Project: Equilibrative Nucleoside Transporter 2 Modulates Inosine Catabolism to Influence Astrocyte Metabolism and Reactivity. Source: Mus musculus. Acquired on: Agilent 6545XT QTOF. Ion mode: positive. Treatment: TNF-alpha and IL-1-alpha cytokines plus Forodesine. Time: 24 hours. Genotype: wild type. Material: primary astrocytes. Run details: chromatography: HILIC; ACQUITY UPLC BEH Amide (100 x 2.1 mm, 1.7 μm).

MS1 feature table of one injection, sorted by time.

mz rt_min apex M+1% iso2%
200.094 11.47 3.4e2 - -
425.361 11.49 5.5e2 - -
427.376 11.49 5.0e2 - -
437.097 11.50 1.3e3 29 -
149.023 11.50 7.1e2 - -
619.180 11.50 4.2e2 - -
119.086 11.50 4.0e2 - -
463.317 11.50 3.2e2 - -
141.090 11.50 2.8e2 - -
111.080 11.51 5.7e2 - -
202.105 11.52 3.5e2 - -
129.101 11.53 3.2e2 - -
235.060 11.57 2.9e2 - -
436.112 11.60 4.9e2 - -
107.086 11.60 3.0e2 - -
122.096 11.63 3.7e2 - -
84.045 11.66 4.1e2 - -
55.054 11.67 4.7e2 - -
680.477 11.67 4.2e2 - -
663.451 11.70 5.2e2 - -
124.076 11.71 3.4e2 - -
137.096 11.73 3.6e2 - -
202.105 11.74 3.8e2 - -
123.116 11.74 3.2e2 - -
195.137 11.75 2.8e2 - -
109.064 11.76 3.8e2 - -
153.138 11.77 4.0e2 - -
391.283 11.80 3.1e2 - -
152.070 11.80 2.7e2 - -
85.065 11.80 2.7e2 - -
157.169 11.82 4.1e2 - -
183.101 11.82 3.8e2 - -
237.195 11.82 3.2e2 - -
136.062 11.83 4.3e2 - -
320.873 11.84 3.8e2 - -
112.095 11.88 3.7e2 - -
96.080 11.90 3.6e2 - -
137.096 11.90 3.9e2 - -
83.050 11.93 3.3e2 - -
421.328 11.95 6.5e2 - -
129.101 11.95 4.1e2 - -
141.090 11.96 4.1e2 - -
111.044 11.97 3.3e2 - -
359.122 11.97 3.2e2 - -
155.069 11.98 4.6e2 - -
758.218 11.98 4.3e2 - -
449.358 11.98 3.6e2 - -
250.986 11.99 5.1e2 - -
425.362 11.99 3.6e2 - -
157.169 11.99 3.4e2 - -
132.076 11.99 3.3e2 - -
84.045 12.00 2.8e2 - -
759.219 12.01 3.2e2 - -
237.195 12.02 3.6e2 - -
123.116 12.02 3.3e2 - -
79.054 12.04 4.0e2 - -
107.086 12.04 3.8e2 - -
83.050 12.04 3.5e2 - -
125.071 12.05 3.2e2 - -
132.076 12.08 3.4e2 - -
112.095 12.08 3.1e2 - -
200.094 12.09 4.1e2 - -
119.086 12.09 3.1e2 - -
85.065 12.11 3.3e2 - -
109.064 12.12 4.4e2 - -
122.096 12.12 4.3e2 - -
105.954 12.12 3.4e2 - -
152.070 12.14 3.0e2 - -
129.101 12.18 3.8e2 - -
119.086 12.18 3.8e2 - -
96.080 12.19 2.9e2 - -
181.123 12.21 3.4e2 - -
203.223 12.21 3.3e2 - -
110.096 12.22 3.4e2 - -
139.075 12.23 5.7e2 - -
55.054 12.24 4.4e2 - -
128.070 12.24 2.8e2 - -
429.239 12.24 2.5e2 - -
329.157 12.29 3.4e2 - -
122.096 12.29 3.3e2 - -
95.086 12.30 7.9e2 - -
125.071 12.33 4.1e2 - -
124.085 12.33 3.4e2 - -
288.288 12.33 2.8e2 - -
153.138 12.37 3.6e2 - -
345.129 12.38 3.1e2 - -
132.076 12.39 4.7e2 - -
85.084 12.39 4.0e2 - -
169.085 12.43 5.8e2 - -
449.358 12.43 3.6e2 - -
253.141 12.43 2.6e2 - -
251.982 12.44 5.7e2 - -
139.050 12.44 5.7e2 - -
85.065 12.47 3.9e2 - -
155.107 12.48 4.6e2 - -
79.054 12.49 4.8e2 - -
124.077 12.49 4.8e2 - -
82.065 12.49 3.4e2 - -
113.045 12.50 3.1e2 - -
179.106 12.50 2.5e2 - -
157.086 12.51 3.8e2 - -
123.055 12.52 2.8e2 - -
113.060 12.53 7.2e2 - -
99.044 12.55 7.4e2 - -
129.102 12.55 3.8e2 - -
253.227 12.55 3.1e2 - -
105.954 12.57 4.3e2 - -
123.117 12.57 4.0e2 - -
135.080 12.57 3.2e2 - -
108.044 12.58 4.1e2 - -
320.873 12.58 3.2e2 - -
147.169 12.58 2.4e2 - -
223.976 12.59 1.5e3 - -
137.097 12.59 5.1e2 - -
111.044 12.59 3.3e2 - -
345.130 12.59 3.4e2 - -
83.050 12.59 3.3e2 - -
183.101 12.60 5.2e2 - -
124.076 12.61 5.1e2 - -
125.096 12.61 4.2e2 - -
112.095 12.61 2.9e2 - -
193.122 12.61 2.6e2 - -
79.054 12.62 3.6e2 - -
211.132 12.63 2.8e2 - -
107.086 12.64 4.1e2 - -
139.094 12.64 3.9e2 - -
55.054 12.64 3.9e2 - -
119.086 12.65 4.0e2 - -
195.138 12.66 4.6e2 - -
142.122 12.66 4.2e2 - -
165.090 12.66 2.9e2 - -
425.362 12.67 3.3e2 - -
345.130 12.68 3.2e2 - -
429.239 12.69 3.2e2 - -
113.045 12.69 2.7e2 - -
265.002 12.69 4.1e2 - -
97.065 12.70 1.3e3 - -
109.101 12.70 5.9e2 - -
169.133 12.71 2.9e2 - -
111.044 12.73 3.2e2 - -
202.105 12.74 4.9e2 - -
77.038 12.74 4.7e2 - -
196.169 12.74 1.1e3 - -
83.050 12.74 3.8e2 - -
165.090 12.74 3.3e2 - -
74.096 12.74 3.1e2 - -
156.138 12.75 7.3e2 - -
115.076 12.77 6.4e2 - -
241.002 12.78 6.5e2 - -
320.872 12.78 2.8e2 - -
391.283 12.79 4.2e2 - -
109.064 12.80 4.9e2 - -
110.096 12.82 2.9e2 - -
157.169 12.84 3.5e2 - -
85.065 12.86 4.0e2 - -
74.096 12.86 3.3e2 - -
121.101 12.87 6.8e2 - -
153.091 12.87 5.2e2 - -
152.070 12.88 4.0e2 - -
169.133 12.89 3.5e2 - -
155.107 12.90 3.6e2 - -
157.086 12.90 3.1e2 - -
165.090 12.92 3.0e2 - -
111.044 12.92 3.0e2 - -
83.050 12.93 4.0e2 - -
250.986 12.93 3.3e2 - -
429.239 12.93 2.4e2 - -
239.212 12.94 3.2e2 - -
425.362 12.94 3.3e2 - -
122.096 12.95 4.1e2 - -
266.864 12.95 2.8e2 - -
436.111 12.95 2.8e2 - -
112.095 12.96 3.7e2 - -
81.070 12.97 7.6e2 - -
96.080 12.98 3.6e2 - -
211.133 12.99 2.8e2 - -
181.123 12.99 4.2e2 - -
288.288 12.99 3.6e2 - -
265.002 13.00 3.8e2 - -
345.129 13.00 3.0e2 - -
141.091 13.01 4.8e2 - -
123.055 13.02 2.8e2 - -
82.065 13.03 3.3e2 - -
125.095 13.04 3.8e2 - -
74.096 13.04 2.7e2 - -
157.086 13.05 3.3e2 - -
137.096 13.06 5.2e2 - -
127.074 13.06 4.9e2 - -
101.060 13.07 6.0e2 - -
96.080 13.07 3.1e2 - -
117.110 13.09 6.2e2 - -
107.086 13.09 3.4e2 - -
250.986 13.09 3.2e2 - -
176.875 13.09 2.9e2 - -
103.086 13.10 8.7e2 - -
55.054 13.10 4.0e2 - -
413.264 13.12 2.8e2 - -
157.086 13.13 2.4e2 - -
157.169 13.14 3.4e2 - -
74.096 13.14 3.4e2 - -
463.316 13.14 3.1e2 - -
345.130 13.14 3.1e2 - -
111.044 13.14 2.9e2 - -
109.064 13.14 5.1e2 - -
112.076 13.14 3.3e2 - -
214.179 13.15 4.1e2 - -
82.065 13.17 3.6e2 - -
155.107 13.17 3.1e2 - -
167.107 13.18 8.6e2 - -
107.086 13.19 4.1e2 - -
81.913 13.19 3.6e2 - -
110.096 13.19 3.4e2 - -
195.122 13.20 2.5e2 - -
124.086 13.23 4.8e2 - -
79.054 13.23 4.0e2 - -
157.086 13.23 3.3e2 - -
82.065 13.24 3.3e2 - -
119.086 13.24 3.3e2 - -
265.002 13.25 3.3e2 - -
447.343 13.26 2.6e2 - -
449.358 13.28 3.0e2 - -
112.076 13.28 2.8e2 - -
222.112 13.28 2.8e2 - -
83.085 13.29 3.6e2 - -
125.071 13.30 5.0e2 - -
239.211 13.30 2.7e2 - -
425.361 13.31 3.1e2 - -
124.025 13.32 4.1e2 - -
345.129 13.33 3.1e2 - -
155.107 13.33 3.0e2 - -
202.105 13.33 2.6e2 - -
138.066 13.34 1.4e3 - -
82.914 13.35 3.4e2 - -
211.133 13.36 2.8e2 - -
135.081 13.36 2.7e2 - -
110.096 13.37 3.8e2 - -
118.122 13.38 4.1e2 - -
108.044 13.38 3.1e2 - -
85.065 13.39 3.6e2 - -
137.097 13.40 4.1e2 - -
124.076 13.42 5.2e2 - -
288.289 13.42 3.9e2 - -
447.343 13.44 2.7e2 - -
55.054 13.45 3.7e2 - -
81.913 13.46 3.7e2 - -
265.003 13.47 3.1e2 - -
169.133 13.47 3.0e2 - -
253.227 13.48 4.1e2 - -
393.286 13.50 3.8e2 - -
136.062 13.50 3.1e2 - -
83.050 13.51 3.4e2 - -
165.090 13.51 3.1e2 - -
79.054 13.51 2.9e2 - -
91.054 13.52 4.0e2 - -
107.086 13.53 4.1e2 - -
122.096 13.54 4.5e2 - -
113.115 13.54 2.9e2 - -
288.288 13.56 3.6e2 - -
463.315 13.56 3.0e2 - -
139.094 13.58 3.9e2 - -
157.086 13.58 3.1e2 - -
345.129 13.58 3.2e2 - -
82.998 13.59 3.1e2 - -
181.123 13.61 3.8e2 - -
85.065 13.61 3.2e2 - -
82.914 13.62 4.4e2 - -
142.122 13.62 3.1e2 - -
79.054 13.63 2.9e2 - -
214.179 13.65 3.5e2 - -
141.090 13.67 3.3e2 - -
198.196 13.67 3.3e2 - -
152.070 13.70 3.5e2 - -
112.076 13.71 3.3e2 - -
119.086 13.72 2.8e2 - -
124.076 13.73 4.3e2 - -
137.096 13.73 2.8e2 - -
391.283 13.74 3.6e2 - -
142.122 13.74 3.3e2 - -
118.122 13.74 3.0e2 - -
93.070 13.75 4.2e2 - -
194.117 13.77 4.1e2 - -
162.899 13.77 2.9e2 - -
222.112 13.78 2.8e2 - -
288.288 13.78 4.5e2 - -
153.091 13.78 3.5e2 - -
81.913 13.78 3.3e2 - -
79.054 13.78 3.2e2 - -
393.285 13.79 3.4e2 - -
143.117 13.84 4.9e2 - -
123.116 13.84 3.6e2 - -
253.227 13.84 3.5e2 - -
306.857 13.85 3.2e2 - -
85.065 13.85 2.4e2 - -
399.346 13.88 3.8e2 - -
107.086 13.88 3.1e2 - -
139.051 13.89 2.6e2 - -
81.913 13.90 3.5e2 - -
122.096 13.90 3.1e2 - -
152.070 13.91 3.6e2 - -
146.926 13.92 3.2e2 - -
153.091 13.94 4.2e2 - -
153.138 13.94 3.9e2 - -
109.101 13.95 4.0e2 - -
222.112 13.96 2.6e2 - -
137.096 13.98 3.6e2 - -
393.286 14.00 3.6e2 - -
82.914 14.00 3.3e2 - -
290.882 14.01 3.5e2 - -
112.095 14.03 4.4e2 - -
222.112 14.05 2.8e2 - -
74.096 14.10 7.1e2 - -
156.139 14.11 2.7e2 - -
124.076 14.12 4.5e2 - -
162.898 14.12 3.1e2 - -
288.288 14.12 2.4e2 - -
129.102 14.13 9.0e2 - -
194.117 14.15 4.2e2 - -
105.953 14.16 3.9e2 - -
234.917 14.18 3.5e2 - -
169.085 14.18 3.2e2 - -
222.112 14.18 2.7e2 - -
156.139 14.20 2.9e2 - -
198.196 14.22 3.6e2 - -
399.346 14.22 3.5e2 - -
149.023 14.23 3.6e2 - -
393.285 14.23 2.7e2 - -
81.913 14.24 2.5e2 - -
195.138 14.27 2.7e2 - -
109.100 14.28 3.4e2 - -
115.076 14.28 4.0e2 - -
372.829 14.30 2.8e2 - -
81.913 14.32 3.9e2 - -
169.085 14.34 2.5e2 - -
152.070 14.35 3.1e2 - -
288.288 14.39 3.4e2 - -
399.346 14.39 2.7e2 - -
81.913 14.40 3.4e2 - -
122.097 14.41 2.8e2 - -
391.284 14.41 2.7e2 - -
162.899 14.42 3.9e2 - -
139.095 14.44 3.5e2 - -
104.106 14.46 1.2e3 - -
91.054 14.46 2.4e2 - -
74.096 14.48 3.0e2 - -
263.145 14.48 3.0e2 - -
124.086 14.52 3.5e2 - -
153.138 14.55 3.3e2 - -
146.926 14.58 2.6e2 - -
399.347 14.59 2.9e2 - -
96.080 14.60 3.0e2 - -
169.085 14.62 3.2e2 - -
125.071 14.62 4.4e2 - -
143.117 14.63 2.8e2 - -
101.008 14.64 4.2e2 - -
288.288 14.64 3.2e2 - -
121.101 14.65 3.4e2 - -
77.038 14.67 2.9e2 - -
124.086 14.69 4.1e2 - -
70.066 14.69 2.9e2 - -
162.899 14.71 3.1e2 - -
96.080 14.72 3.6e2 - -
122.097 14.72 2.8e2 - -
99.972 14.76 4.8e2 - -
372.829 14.76 2.9e2 - -
82.065 14.76 2.6e2 - -
81.913 14.77 3.5e2 - -
234.917 14.79 3.4e2 - -
393.285 14.80 3.2e2 - -
125.071 14.81 3.8e2 - -
122.097 14.81 2.8e2 - -
82.065 14.83 3.4e2 - -
288.289 14.83 3.1e2 - -
183.102 14.85 2.8e2 - -
77.038 14.87 2.8e2 - -
112.095 14.88 3.5e2 - -
104.071 14.90 3.8e2 - -
82.914 14.90 3.1e2 - -
124.076 14.92 4.7e2 - -
124.086 14.92 4.4e2 - -
141.091 14.92 3.0e2 - -
81.913 14.92 2.9e2 - -
152.070 14.93 3.2e2 - -
153.138 14.95 3.7e2 - -
109.064 14.95 3.0e2 - -
115.076 14.97 4.0e2 - -
121.101 14.97 3.6e2 - -
91.054 14.97 3.2e2 - -
93.070 14.97 3.1e2 - -
427.376 14.97 3.7e2 - -
122.096 14.97 3.1e2 - -
109.101 14.98 3.1e2 - -
78.956 15.00 2.9e2 - -
124.076 15.02 3.5e2 - -
115.076 15.02 3.5e2 - -
82.914 15.02 3.0e2 - -
112.095 15.02 3.6e2 - -
263.145 15.03 3.9e2 - -
70.065 15.06 2.5e2 - -
125.071 15.07 3.5e2 - -
372.828 15.07 3.3e2 - -
